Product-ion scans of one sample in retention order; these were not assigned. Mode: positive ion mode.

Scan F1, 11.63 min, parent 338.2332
strong (>30%): 59.0623 338.2300
medium (5-30%): 60.0841 149.0234 60.0634 102.1296 320.2182 277.9122 279.1573 205.0834

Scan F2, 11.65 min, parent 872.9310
strong (>30%): 814.8655 872.9266
medium (5-30%): 184.0719 687.6248 575.4908

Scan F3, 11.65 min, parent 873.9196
strong (>30%): 873.9139 815.8740
medium (5-30%): 688.6293 184.0712 576.5950
weak (<5%): 576.6179 548.5739 814.8485 689.6348 520.5575

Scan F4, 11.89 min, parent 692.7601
strong (>30%): 692.7596
medium (5-30%): 414.2683 577.5174 413.2649 301.1404 282.3147
weak (<5%): 302.1442 604.6783 286.3108 244.2635

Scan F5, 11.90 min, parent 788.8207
strong (>30%): 788.8204
medium (5-30%): 184.0724 603.5317
weak (<5%): 520.5447 548.5790 492.5510 520.5726

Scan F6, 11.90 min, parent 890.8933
strong (>30%): 890.8892
medium (5-30%): 619.6375 591.6031 561.5578 547.5458 617.6201
weak (<5%): 533.5270 803.5446 873.8630 575.5758

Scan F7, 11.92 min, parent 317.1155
strong (>30%): 317.1158
medium (5-30%): 256.9615
weak (<5%): 298.8981 168.9486 128.9535 257.2383 199.0076 174.0166 299.1784 229.0490

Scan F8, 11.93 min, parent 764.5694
strong (>30%): 764.5718
medium (5-30%): 102.1280 623.4894 579.5421
weak (<5%): 579.5193 623.5190 184.0727 747.5057 747.8087 728.7552

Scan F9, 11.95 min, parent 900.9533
strong (>30%): 842.9013 900.9579
medium (5-30%): 601.5148 603.5366

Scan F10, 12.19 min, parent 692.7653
strong (>30%): 692.7616 328.3565
medium (5-30%): 414.2690 577.5152 413.2656 356.3880 301.1408 302.1457
weak (<5%): 370.4038 538.5924

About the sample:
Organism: Mus musculus
Time: 16 weeks of age
Treatment: high-fat diet plus streptozotocin
Material: dorsal root ganglia
Strain: C57BL/6
Project: Metabolomics Workbench ST000676 - GNPS - Effect of high fat diet and streptozotocin treatment on neuropathy
Keywords: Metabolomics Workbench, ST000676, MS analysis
